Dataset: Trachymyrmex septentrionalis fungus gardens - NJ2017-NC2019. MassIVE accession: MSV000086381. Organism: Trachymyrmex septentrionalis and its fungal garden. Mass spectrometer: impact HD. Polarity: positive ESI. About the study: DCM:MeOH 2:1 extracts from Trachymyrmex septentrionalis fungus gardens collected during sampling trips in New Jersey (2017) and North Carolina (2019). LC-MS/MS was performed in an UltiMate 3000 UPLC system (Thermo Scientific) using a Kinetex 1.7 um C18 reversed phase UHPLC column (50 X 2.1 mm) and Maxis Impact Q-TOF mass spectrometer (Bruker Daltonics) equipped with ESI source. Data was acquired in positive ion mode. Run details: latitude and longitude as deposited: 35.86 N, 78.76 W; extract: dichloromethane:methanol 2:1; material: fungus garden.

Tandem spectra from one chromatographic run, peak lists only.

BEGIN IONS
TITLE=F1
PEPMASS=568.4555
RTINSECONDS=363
368.3429 100
311.2827 27
369.3469 26
568.4549 25
123.0870 14
102.0584 8
312.2849 8
394.3589 6
328.3103 3
565.4421 3
END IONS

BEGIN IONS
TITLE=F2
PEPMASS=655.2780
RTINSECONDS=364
490.1964 100
605.2394 99
491.2020 49
606.2449 35
637.2609 22
635.2846 19
653.2901 17
655.2704 15
492.2043 14
209.0975 12
END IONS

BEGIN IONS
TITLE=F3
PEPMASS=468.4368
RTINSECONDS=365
368.3434 100
311.2828 58
468.4361 49
369.3457 28
312.2858 17
328.3098 13
102.0584 9
370.3484 4
329.3138 3
85.0299 3
END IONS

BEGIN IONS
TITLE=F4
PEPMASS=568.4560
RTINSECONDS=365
368.3433 100
311.2832 32
568.4548 28
369.3458 27
123.0863 15
102.0588 9
312.2864 7
394.3605 6
328.3109 5
370.3511 4
END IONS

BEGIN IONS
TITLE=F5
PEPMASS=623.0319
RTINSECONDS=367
623.0322 100
540.0038 81
477.9855 33
591.2600 30
558.0154 27
475.9897 17
393.9630 16
559.2333 15
455.9825 15
549.2477 14
END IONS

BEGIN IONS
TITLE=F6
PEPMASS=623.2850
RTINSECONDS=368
623.2848 100
540.0042 78
591.2596 53
531.2368 33
477.9843 29
558.0145 26
549.2478 24
559.2319 24
592.2620 22
393.9616 17
END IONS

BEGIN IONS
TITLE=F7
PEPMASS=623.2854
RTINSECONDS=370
623.2859 100
540.0035 85
591.2590 47
477.9854 33
621.2700 30
558.0155 28
531.2378 26
549.2485 25
559.2335 23
592.2626 21
END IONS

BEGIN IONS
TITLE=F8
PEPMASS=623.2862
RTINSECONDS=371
623.2863 100
540.0040 93
621.2719 42
591.2598 41
477.9857 37
558.0156 32
531.2384 30
549.2491 24
559.2319 23
475.9894 21
END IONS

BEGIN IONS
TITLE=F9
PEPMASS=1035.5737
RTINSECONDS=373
593.2751 100
1035.5714 44
594.2787 34
1002.5746 30
1003.5787 20
969.5749 17
970.5783 16
259.1543 10
1004.5804 9
595.2809 9
END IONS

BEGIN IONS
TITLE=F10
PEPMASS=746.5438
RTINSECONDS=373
138.0632 100
532.4702 66
260.2223 65
272.2430 49
243.1933 44
276.2157 34
533.4729 34
261.2072 30
294.2288 28
126.0632 27
END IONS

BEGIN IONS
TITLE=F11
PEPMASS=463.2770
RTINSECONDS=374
463.2768 100
355.2142 39
356.2186 8
165.0668 3
133.0715 1
357.2178 1
138.0265 1
131.0196 1
205.1034 1
373.2312 1
END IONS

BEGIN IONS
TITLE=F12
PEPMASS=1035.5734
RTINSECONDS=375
593.2753 100
594.2772 37
1035.5760 29
1002.5715 24
969.5720 14
1003.5781 12
970.5807 9
595.2834 8
591.2575 8
259.1532 8
END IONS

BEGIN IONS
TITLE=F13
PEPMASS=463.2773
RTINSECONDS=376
463.2765 100
355.2155 40
356.2189 9
165.0651 2
373.2307 2
461.3636 2
427.3504 2
131.0173 1
145.0744 1
205.1003 1
END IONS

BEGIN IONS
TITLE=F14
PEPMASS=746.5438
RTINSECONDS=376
260.2220 100
514.4576 57
532.4695 53
261.2110 33
278.2341 32
276.2183 28
313.2600 27
429.3681 25
231.1926 25
243.1942 25
END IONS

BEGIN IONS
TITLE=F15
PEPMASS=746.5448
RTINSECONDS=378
260.2217 100
514.4611 49
532.4691 34
272.2437 32
261.2086 31
278.2331 28
231.1931 27
566.4756 25
243.1934 21
515.4597 19
END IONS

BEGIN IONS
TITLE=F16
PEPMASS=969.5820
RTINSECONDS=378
969.5812 100
923.5342 45
883.5114 38
951.5698 24
884.5127 21
659.3665 18
952.5734 18
924.5389 17
842.4982 13
731.3873 12
END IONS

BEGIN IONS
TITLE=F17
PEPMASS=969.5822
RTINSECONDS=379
969.5818 100
883.5092 55
843.4727 33
923.5430 30
951.5756 30
884.5121 29
924.5401 19
844.4805 16
952.5721 16
659.3581 13
END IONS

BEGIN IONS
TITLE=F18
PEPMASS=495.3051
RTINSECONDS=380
495.3048 100
355.2151 29
356.2161 4
493.3243 3
163.0470 1
373.2263 1
357.2190 1
451.3146 1
463.2778 1
461.3901 1
END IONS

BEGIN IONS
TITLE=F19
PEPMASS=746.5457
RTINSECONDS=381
260.2215 100
272.2436 65
514.4578 55
532.4686 39
278.2326 36
261.2094 32
231.1925 30
566.4782 28
275.2234 27
292.2499 27
END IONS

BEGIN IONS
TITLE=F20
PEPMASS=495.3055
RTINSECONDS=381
495.3055 100
355.2154 26
356.2196 7
493.3305 3
109.0688 2
357.2194 2
463.2836 1
95.0524 1
203.1611 1
93.0370 1
END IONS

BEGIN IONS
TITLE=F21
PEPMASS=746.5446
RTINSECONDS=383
260.2219 100
514.4614 52
272.2433 50
532.4692 44
278.2343 35
231.1940 27
546.4845 27
261.2076 26
566.4777 26
275.2211 25
END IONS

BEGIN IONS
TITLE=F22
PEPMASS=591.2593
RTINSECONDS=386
591.2592 100
533.2529 19
177.0312 10
531.2360 10
534.2549 6
532.2417 4
460.2204 3
262.0527 3
461.2299 2
589.4047 2
END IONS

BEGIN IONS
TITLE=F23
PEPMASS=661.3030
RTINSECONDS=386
575.2637 100
661.3019 71
515.2399 55
473.2303 47
576.2673 43
459.2146 29
516.2444 18
547.2675 16
474.2298 16
487.2440 16
END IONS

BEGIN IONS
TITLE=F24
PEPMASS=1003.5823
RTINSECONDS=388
1003.5805 100
970.5807 71
971.5856 37
937.5854 34
259.1533 28
938.5918 20
260.1567 15
529.2737 15
1001.5584 14
694.3694 13
END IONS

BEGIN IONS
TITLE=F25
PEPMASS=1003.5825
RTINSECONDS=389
1003.5811 100
970.5841 92
971.5885 52
937.5827 47
259.1531 40
938.5872 24
694.3685 23
260.1557 23
734.4322 19
1001.5612 18
END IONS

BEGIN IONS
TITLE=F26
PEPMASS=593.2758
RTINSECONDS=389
593.2755 100
533.2520 25
591.2587 24
591.4542 11
534.2544 9
590.4079 4
313.2635 4
350.1131 3
461.2319 3
531.2324 3
END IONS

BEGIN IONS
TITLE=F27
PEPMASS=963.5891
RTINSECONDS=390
259.1544 100
671.4135 23
961.6640 17
963.5988 17
313.2614 16
237.0953 15
293.1613 15
961.6174 14
672.4152 13
260.1569 10
END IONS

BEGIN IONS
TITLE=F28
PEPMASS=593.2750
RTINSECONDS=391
593.2755 100
533.2508 23
534.2545 12
591.2598 10
591.4218 9
313.2612 4
261.2056 3
222.0541 3
461.2272 3
590.4101 3
END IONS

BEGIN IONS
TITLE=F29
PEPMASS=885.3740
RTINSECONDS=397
885.3726 100
119.0552 69
767.2928 59
807.3268 41
689.2451 36
649.2137 28
768.2951 26
808.3273 24
441.3665 15
690.2489 13
END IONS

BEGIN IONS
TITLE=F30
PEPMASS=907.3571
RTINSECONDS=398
907.3547 100
904.5751 4
575.2615 3
441.3701 3
905.6286 3
905.5058 2
903.6191 2
473.3544 2
661.2964 2
662.2993 2
END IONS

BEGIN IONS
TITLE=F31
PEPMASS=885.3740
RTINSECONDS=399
885.3736 100
119.0554 60
767.2938 59
807.3255 41
689.2437 27
768.2985 26
808.3325 23
649.2123 23
575.2634 15
690.2496 12
END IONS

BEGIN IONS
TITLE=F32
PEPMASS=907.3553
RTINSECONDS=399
907.3550 100
904.5701 6
575.2629 5
905.5714 5
905.6393 5
259.1541 4
473.3539 3
606.2706 3
903.5658 3
593.2783 2
END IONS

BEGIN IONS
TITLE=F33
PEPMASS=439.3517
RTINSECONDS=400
439.3507 100
135.0884 9
149.0697 8
95.0520 8
287.2251 8
233.1715 8
133.0723 6
137.1043 6
109.0706 6
149.1066 6
END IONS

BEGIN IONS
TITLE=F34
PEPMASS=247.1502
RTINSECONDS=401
124.0571 100
148.0605 26
107.0288 13
125.0612 6
165.0866 5
END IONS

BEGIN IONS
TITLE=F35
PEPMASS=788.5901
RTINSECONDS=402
184.0505 100
300.2771 25
138.0639 23
290.2331 15
308.2440 14
273.2055 12
274.2368 12
574.5198 11
257.2108 10
126.0622 9
END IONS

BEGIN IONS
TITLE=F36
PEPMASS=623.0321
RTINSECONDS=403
623.0312 100
540.0043 87
477.9855 35
558.0151 31
393.9621 21
475.9890 20
455.9820 19
413.9697 15
415.9667 13
331.9439 11
END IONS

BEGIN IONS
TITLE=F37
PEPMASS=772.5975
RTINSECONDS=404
300.2771 100
184.0507 87
292.2505 79
275.2238 62
592.5289 49
574.5179 49
274.2399 42
301.2801 34
257.2100 30
575.5203 25
END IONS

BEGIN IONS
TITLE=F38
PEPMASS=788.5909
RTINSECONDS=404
184.0510 100
138.0631 14
300.2776 12
290.2312 8
574.5195 7
275.2218 6
590.5153 5
608.5224 5
313.2622 5
257.2104 5
END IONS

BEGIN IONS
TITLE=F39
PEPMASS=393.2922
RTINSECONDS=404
148.9970 100
393.2931 31
150.0021 8
195.0943 5
209.1115 5
267.1588 5
227.1257 5
95.0527 4
149.1070 4
137.1044 4
END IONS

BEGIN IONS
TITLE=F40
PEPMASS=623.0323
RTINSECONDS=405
623.0317 100
540.0035 96
477.9850 38
558.0157 31
393.9626 23
475.9894 21
455.9816 20
413.9695 15
415.9657 14
541.0063 12
END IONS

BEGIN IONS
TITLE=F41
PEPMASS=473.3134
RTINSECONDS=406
361.1842 100
305.1178 56
249.0502 25
362.1862 24
417.2476 15
306.1219 13
471.3368 8
250.0528 4
418.2511 4
473.3168 3
END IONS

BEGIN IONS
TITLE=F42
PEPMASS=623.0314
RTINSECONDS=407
623.0315 100
540.0037 83
477.9854 32
558.0148 27
475.9887 19
393.9627 18
455.9825 14
413.9698 11
331.9427 10
415.9662 10
END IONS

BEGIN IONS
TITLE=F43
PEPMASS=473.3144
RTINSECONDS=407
361.1836 100
305.1175 58
362.1882 25
249.0524 23
417.2474 13
306.1219 12
106.0171 10
471.3360 6
250.0561 4
473.3208 4
END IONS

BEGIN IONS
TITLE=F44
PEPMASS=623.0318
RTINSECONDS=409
623.0319 100
540.0043 82
477.9853 29
558.0155 26
393.9626 18
475.9903 17
455.9823 15
415.9656 11
413.9700 10
541.0054 9
END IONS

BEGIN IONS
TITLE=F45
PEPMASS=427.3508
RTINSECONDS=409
427.3506 100
83.0497 23
409.3379 14
175.0880 11
109.0701 8
107.0528 8
97.0678 8
147.0906 7
410.3416 7
424.3219 7
END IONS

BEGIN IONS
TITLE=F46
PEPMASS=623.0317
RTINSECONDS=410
623.0313 100
540.0037 85
477.9857 35
558.0134 28
393.9632 20
475.9893 18
455.9813 15
415.9653 11
413.9709 10
331.9417 10
END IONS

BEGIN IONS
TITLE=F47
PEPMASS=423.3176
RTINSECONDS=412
423.3173 100
95.0508 6
159.0911 5
133.0718 4
157.0745 4
114.0988 4
109.0685 4
83.0509 4
163.1240 4
147.0887 4
END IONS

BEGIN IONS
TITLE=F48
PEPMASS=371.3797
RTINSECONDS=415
97.0672 100
83.0496 70
111.0848 55
69.0306 43
85.0655 22
284.9966 14
125.1032 13
369.4222 11
95.0510 9
98.0714 9
END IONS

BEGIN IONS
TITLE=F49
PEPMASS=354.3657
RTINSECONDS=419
354.3632 100
284.2812 47
285.2831 7
88.0402 2
102.0600 1
71.0469 1
286.2894 1
172.1481 1
97.0681 1
312.3090 1
END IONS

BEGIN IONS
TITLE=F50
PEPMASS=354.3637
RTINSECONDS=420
354.3629 100
284.2809 45
285.2838 8
88.0404 3
102.0585 2
116.0760 2
158.1294 2
286.2869 1
242.2301 1
312.3164 1
END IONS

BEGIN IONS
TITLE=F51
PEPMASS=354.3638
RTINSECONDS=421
354.3628 100
284.2796 46
285.2869 6
102.0584 3
352.3446 2
88.0421 2
158.1275 1
172.1463 1
284.2408 1
100.0419 1
END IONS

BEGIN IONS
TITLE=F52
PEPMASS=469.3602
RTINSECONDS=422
469.3595 100
109.0696 8
111.0857 8
467.3408 7
95.0523 7
431.3214 4
466.4329 4
174.0328 4
81.0345 3
467.2094 3
END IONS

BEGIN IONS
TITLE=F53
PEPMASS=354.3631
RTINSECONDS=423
354.3640 100
284.2812 50
285.2841 8
88.0406 4
102.0586 2
158.1291 2
172.1457 1
130.0931 1
135.0889 1
186.1676 1
END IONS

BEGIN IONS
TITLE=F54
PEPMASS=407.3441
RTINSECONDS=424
139.0114 100
141.0275 38
125.0306 11
389.3303 6
405.3130 5
185.1127 5
133.0743 5
109.0680 4
83.0487 4
147.0883 4
END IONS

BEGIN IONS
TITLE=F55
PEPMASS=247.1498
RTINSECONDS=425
124.0573 100
148.0596 23
165.0887 11
107.0293 9
125.0609 5
83.0244 5
149.0582 3
END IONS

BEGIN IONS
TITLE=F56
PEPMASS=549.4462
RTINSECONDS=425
549.4460 100
547.4287 43
547.3604 35
281.0495 24
293.1958 21
546.4147 19
260.2222 14
248.2201 8
269.0480 8
294.1964 7
END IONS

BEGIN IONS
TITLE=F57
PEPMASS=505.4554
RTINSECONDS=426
505.4556 100
503.4394 81
503.3151 2
197.0197 2
415.3106 1
206.1672 1
502.4314 1
109.0670 1
502.3652 1
471.3378 1
END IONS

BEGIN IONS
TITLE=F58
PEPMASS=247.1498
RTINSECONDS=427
124.0579 100
148.0598 17
165.0886 13
107.0270 7
83.0242 4
125.0601 4
123.0507 3
END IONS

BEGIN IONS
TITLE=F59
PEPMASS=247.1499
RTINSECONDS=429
124.0573 100
148.0603 23
165.0881 15
107.0294 6
125.0605 4
83.0257 4
END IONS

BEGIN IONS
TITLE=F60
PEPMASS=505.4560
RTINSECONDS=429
505.4549 100
503.4399 63
503.3636 1
197.0220 1
502.4281 1
END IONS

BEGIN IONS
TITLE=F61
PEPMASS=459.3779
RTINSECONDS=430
203.0860 100
165.0663 50
189.0689 36
217.1027 22
459.3717 22
457.3451 21
177.0661 20
188.0605 17
151.0489 16
123.0875 16
END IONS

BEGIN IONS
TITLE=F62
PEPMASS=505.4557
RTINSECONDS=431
503.4406 100
505.4550 70
502.4268 2
503.3587 1
END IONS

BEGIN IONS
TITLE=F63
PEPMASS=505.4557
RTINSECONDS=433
503.4399 100
505.4546 74
502.4277 16
249.1316 1
END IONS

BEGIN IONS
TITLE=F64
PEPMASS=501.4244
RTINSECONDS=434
501.4242 100
499.3707 1
END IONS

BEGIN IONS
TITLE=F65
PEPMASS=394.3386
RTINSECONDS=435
394.3394 100
134.0679 12
323.2497 2
322.2403 2
268.1679 2
135.0719 1
123.0874 1
269.1761 1
97.0674 1
253.1444 1
END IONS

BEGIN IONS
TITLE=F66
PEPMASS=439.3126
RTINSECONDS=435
172.9957 100
437.1898 33
439.3123 19
109.0684 13
147.0909 13
149.1059 11
436.3795 9
81.0334 9
121.0717 8
95.0530 7
END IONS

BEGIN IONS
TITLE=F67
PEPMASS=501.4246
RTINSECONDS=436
501.4244 100
END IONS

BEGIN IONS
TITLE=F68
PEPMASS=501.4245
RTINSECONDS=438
501.4247 100
END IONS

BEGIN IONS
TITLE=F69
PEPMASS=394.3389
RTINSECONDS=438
394.3398 100
268.1659 12
134.0670 9
323.2468 7
269.1703 5
123.0875 4
145.0745 3
133.0725 3
109.0699 3
252.1639 3
END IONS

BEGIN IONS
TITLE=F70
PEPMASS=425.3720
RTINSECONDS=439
165.0665 100
191.0860 17
177.0679 16
163.0874 15
149.0701 14
205.1029 12
109.0689 10
175.0892 9
219.1190 9
95.0516 8
END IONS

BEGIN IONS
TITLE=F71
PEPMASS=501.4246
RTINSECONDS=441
501.4243 100
97.0675 3
482.3602 2
499.3711 2
243.1181 2
95.0515 2
111.0855 2
83.0501 2
123.0885 2
109.0701 1
END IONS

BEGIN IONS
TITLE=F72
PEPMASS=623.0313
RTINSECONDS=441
623.0318 100
540.0043 78
477.9848 29
558.0137 25
393.9635 18
475.9893 16
455.9820 14
413.9708 13
415.9664 11
541.0054 9
END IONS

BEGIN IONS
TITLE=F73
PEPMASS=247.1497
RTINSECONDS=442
124.0577 100
148.0599 20
165.0887 15
107.0274 10
83.0246 5
65.9944 5
END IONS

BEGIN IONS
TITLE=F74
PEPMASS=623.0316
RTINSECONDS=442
623.0319 100
540.0038 86
477.9849 36
558.0152 29
393.9620 22
475.9887 19
455.9824 16
413.9691 14
415.9664 13
541.0072 11
END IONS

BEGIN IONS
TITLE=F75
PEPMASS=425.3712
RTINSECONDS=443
165.0665 100
191.0853 21
163.0875 19
177.0678 15
205.1024 14
95.0517 14
149.0715 12
423.3594 11
121.0717 10
109.0687 9
END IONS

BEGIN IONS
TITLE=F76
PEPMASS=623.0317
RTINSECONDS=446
623.0314 100
540.0040 90
477.9851 37
558.0150 31
393.9626 22
475.9906 20
455.9826 18
415.9657 13
413.9708 12
541.0065 11
END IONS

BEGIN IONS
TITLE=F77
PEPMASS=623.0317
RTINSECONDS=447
540.0042 100
623.0317 99
477.9848 36
558.0143 33
393.9627 24
455.9825 22
475.9896 22
413.9703 17
415.9655 16
331.9430 14
END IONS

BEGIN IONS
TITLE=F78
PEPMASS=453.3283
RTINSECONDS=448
187.0141 100
453.3266 20
188.0172 15
205.0282 11
95.0512 9
109.0696 8
149.1078 6
97.0675 4
450.3835 4
137.1050 4
END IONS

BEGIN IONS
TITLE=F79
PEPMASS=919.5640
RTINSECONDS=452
919.5627 100
661.3001 54
917.5486 47
575.2621 47
520.2447 28
606.2812 24
662.3081 23
622.2836 22
591.2571 20
624.2607 20
END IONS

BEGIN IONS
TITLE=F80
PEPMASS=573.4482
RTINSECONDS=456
573.4438 100
411.3531 42
317.1995 41
571.4316 15
318.1966 11
571.4697 9
570.4952 7
109.0683 6
121.0717 6
571.3138 6
END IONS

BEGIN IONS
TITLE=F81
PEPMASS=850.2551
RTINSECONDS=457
355.0603 100
371.0923 42
359.0193 35
356.0600 29
299.0488 27
429.0833 24
372.0943 18
357.0601 18
284.9950 16
223.0447 15
END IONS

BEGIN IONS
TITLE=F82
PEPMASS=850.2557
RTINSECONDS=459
355.0604 100
371.0914 37
359.0195 35
356.0610 34
299.0490 34
284.9958 26
429.0834 20
223.0450 17
372.0938 16
357.0575 15
END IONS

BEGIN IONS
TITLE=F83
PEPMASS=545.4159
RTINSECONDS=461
191.0829 100
545.4144 17
192.0862 12
543.4396 7
223.1104 7
267.1043 7
209.0942 4
543.3856 4
147.0166 4
121.0331 3
END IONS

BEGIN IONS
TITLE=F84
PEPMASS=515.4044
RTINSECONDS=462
515.4043 100
483.3781 66
484.3804 20
513.3862 20
481.3629 12
256.2484 11
283.2503 9
512.4995 8
485.3823 7
513.5027 5
END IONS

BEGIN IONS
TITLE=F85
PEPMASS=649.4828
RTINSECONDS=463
649.4812 100
468.3534 16
495.2616 9
647.4586 7
551.3237 6
204.0903 6
469.3567 4
519.3608 3
552.3275 3
646.5396 2
END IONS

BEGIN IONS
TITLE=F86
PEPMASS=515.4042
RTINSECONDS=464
515.4037 100
483.3772 58
484.3779 19
512.5012 6
256.2455 6
283.2470 5
513.4153 5
152.9929 4
485.3825 3
513.5015 3
END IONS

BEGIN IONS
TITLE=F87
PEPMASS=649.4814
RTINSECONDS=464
649.4803 100
468.3560 14
495.2631 8
204.0918 6
469.3581 6
551.3301 5
647.4652 5
607.3906 4
439.1952 3
646.4938 2
END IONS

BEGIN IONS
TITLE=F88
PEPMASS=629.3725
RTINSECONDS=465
629.3721 100
609.4959 6
349.1874 5
627.5219 5
319.2158 5
355.0571 4
375.2390 3
195.1177 3
313.2590 2
626.4826 2
END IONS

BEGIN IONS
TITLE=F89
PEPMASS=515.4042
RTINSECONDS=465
515.4046 100
483.3777 64
484.3799 21
152.9927 4
283.2500 4
485.3854 4
512.5019 4
256.2462 3
513.5032 3
513.4215 2
END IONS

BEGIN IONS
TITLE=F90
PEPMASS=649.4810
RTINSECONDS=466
649.4807 100
495.2617 19
468.3523 14
551.3264 9
469.3560 7
647.4658 7
607.3912 6
439.2014 5
496.2623 5
222.1041 4
END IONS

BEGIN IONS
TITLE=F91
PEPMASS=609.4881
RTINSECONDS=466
165.0659 100
495.2633 79
607.2896 54
439.1964 42
496.2653 39
551.3267 27
383.1307 27
607.4733 24
609.4866 19
181.0979 19
END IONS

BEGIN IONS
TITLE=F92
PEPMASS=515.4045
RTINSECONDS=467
515.4039 100
483.3768 62
484.3812 19
485.3839 4
256.2480 3
283.2503 2
512.4985 2
152.9913 1
284.2504 1
513.4180 1
END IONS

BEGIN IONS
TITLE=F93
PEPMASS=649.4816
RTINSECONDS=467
649.4808 100
468.3540 16
495.2629 11
608.4222 8
551.3267 6
469.3559 6
647.4570 5
204.0931 4
439.1972 4
607.3942 3
END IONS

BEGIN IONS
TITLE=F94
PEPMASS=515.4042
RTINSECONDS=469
515.4036 100
483.3762 71
484.3804 26
256.2472 7
283.2479 7
152.9920 5
512.5013 4
485.3834 4
513.4193 3
513.5032 2
END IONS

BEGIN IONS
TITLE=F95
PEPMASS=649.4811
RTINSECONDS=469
649.4792 100
608.4179 78
609.4213 40
495.2594 32
647.4731 20
551.3283 17
646.4988 12
607.3867 11
468.3493 9
204.0919 7
END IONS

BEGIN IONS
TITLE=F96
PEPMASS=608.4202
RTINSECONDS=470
608.4208 100
547.2650 5
605.4783 4
331.1782 3
606.4692 3
495.2692 2
165.0665 2
548.2689 2
313.2619 2
296.3199 2
END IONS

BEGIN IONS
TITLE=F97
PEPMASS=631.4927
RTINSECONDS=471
631.4884 100
530.3742 41
474.3094 36
586.4368 28
319.2145 26
475.3104 19
629.3743 17
629.5186 14
531.3808 13
587.4399 13
END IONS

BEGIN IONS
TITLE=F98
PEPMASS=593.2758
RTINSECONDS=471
593.2748 100
533.2518 23
591.4854 13
591.2578 7
590.4810 5
534.2623 5
591.4074 4
312.3114 4
311.2904 4
334.2325 4
END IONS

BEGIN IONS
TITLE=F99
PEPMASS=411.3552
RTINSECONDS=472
411.3557 100
135.0875 18
237.0903 17
95.0523 15
137.1071 15
119.0542 12
203.1601 11
409.2106 11
163.1243 10
175.0891 9
END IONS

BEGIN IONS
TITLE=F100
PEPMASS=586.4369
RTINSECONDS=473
474.3087 100
418.2436 36
530.3744 33
475.3138 30
586.4415 18
531.3768 18
362.1781 12
419.2485 11
558.0131 5
583.4767 4
END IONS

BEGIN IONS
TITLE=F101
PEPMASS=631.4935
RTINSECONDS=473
474.3099 100
530.3735 90
631.4910 71
586.4396 43
475.3117 35
531.3774 28
418.2455 26
180.0795 24
629.4911 17
587.4415 15
END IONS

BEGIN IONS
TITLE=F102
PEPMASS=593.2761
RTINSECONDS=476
593.2745 100
533.2513 25
534.2578 8
591.4572 5
591.2884 4
590.4566 4
311.2874 4
591.2488 3
335.2060 3
535.2625 3
END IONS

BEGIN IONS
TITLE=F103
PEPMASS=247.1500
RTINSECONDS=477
124.0573 100
148.0608 24
125.0611 10
165.0887 9
107.0285 8
189.0924 5
149.0652 4
150.0368 3
END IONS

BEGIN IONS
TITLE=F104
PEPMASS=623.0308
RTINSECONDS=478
623.0309 100
540.0030 85
477.9852 31
558.0139 29
393.9616 20
475.9875 19
413.9701 16
455.9838 14
541.0074 11
331.9409 10
END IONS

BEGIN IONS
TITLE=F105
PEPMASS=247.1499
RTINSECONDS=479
124.0571 100
148.0602 28
107.0279 14
165.0888 11
125.0595 8
193.0589 3
216.1559 3
83.0237 3
189.0971 3
188.0952 2
END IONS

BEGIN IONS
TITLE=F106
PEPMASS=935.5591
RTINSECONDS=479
635.2861 100
935.5585 48
636.2896 39
767.5321 25
933.5458 22
915.5273 20
634.2791 16
520.2419 16
607.2658 15
768.5389 14
END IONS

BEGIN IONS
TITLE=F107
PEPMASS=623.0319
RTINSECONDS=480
540.0046 100
623.0327 99
477.9863 36
558.0148 31
393.9629 25
475.9905 25
455.9826 21
331.9442 14
415.9654 14
413.9688 13
END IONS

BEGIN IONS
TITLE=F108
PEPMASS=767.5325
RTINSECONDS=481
767.5309 100
511.2824 18
765.5825 7
512.2868 7
591.4996 5
592.5106 5
764.5887 4
765.5061 3
102.0947 3
END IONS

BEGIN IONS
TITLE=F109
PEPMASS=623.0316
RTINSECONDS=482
623.0313 100
540.0043 98
558.0166 36
477.9842 32
393.9612 21
455.9836 20
475.9879 17
413.9711 17
415.9663 14
541.0071 13
END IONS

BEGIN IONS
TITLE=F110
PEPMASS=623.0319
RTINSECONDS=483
623.0309 100
540.0037 92
477.9836 36
558.0139 32
393.9630 22
475.9870 21
455.9836 17
415.9654 13
413.9698 12
331.9441 11
END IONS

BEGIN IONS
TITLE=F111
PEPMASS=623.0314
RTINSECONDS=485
623.0311 100
540.0032 88
477.9858 37
558.0162 31
393.9639 25
475.9886 25
455.9827 19
415.9648 15
331.9435 14
541.0071 13
END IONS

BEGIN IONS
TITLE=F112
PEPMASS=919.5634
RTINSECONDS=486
919.5583 100
917.5483 100
620.2656 56
534.2222 52
355.0598 48
593.2781 42
589.2478 29
622.2732 28
621.2669 26
533.2153 23
END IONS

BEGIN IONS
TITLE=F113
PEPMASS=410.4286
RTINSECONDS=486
410.4284 100
368.3776 12
109.0332 4
97.0304 3
369.3864 3
109.0690 2
133.0751 1
237.0898 1
179.0459 1
408.4110 1
END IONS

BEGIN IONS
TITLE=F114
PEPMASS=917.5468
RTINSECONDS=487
917.5466 100
534.2214 50
589.2441 42
620.2606 36
593.2708 22
900.5391 21
533.2169 19
621.2660 17
535.2282 17
622.2775 16
END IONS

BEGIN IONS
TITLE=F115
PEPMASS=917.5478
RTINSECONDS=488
917.5476 100
534.2241 48
620.2598 48
589.2448 37
900.5388 24
593.2715 23
621.2661 23
590.2430 19
901.5486 17
533.2135 15
END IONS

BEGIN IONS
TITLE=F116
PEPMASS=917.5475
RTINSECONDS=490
917.5455 100
589.2452 82
534.2228 55
620.2608 52
590.2479 32
535.2274 30
529.2201 24
591.2570 23
901.5592 23
899.5321 23
END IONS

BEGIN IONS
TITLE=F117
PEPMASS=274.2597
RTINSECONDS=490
274.2595 100
256.2469 22
254.2291 21
88.0392 13
106.0535 12
230.2293 9
102.0592 8
212.2180 6
70.0262 5
END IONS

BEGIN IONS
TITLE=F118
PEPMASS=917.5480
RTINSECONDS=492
917.5468 100
589.2452 80
620.2616 46
590.2458 39
534.2243 37
529.2200 29
675.2849 27
535.2274 18
900.5506 16
621.2668 15
END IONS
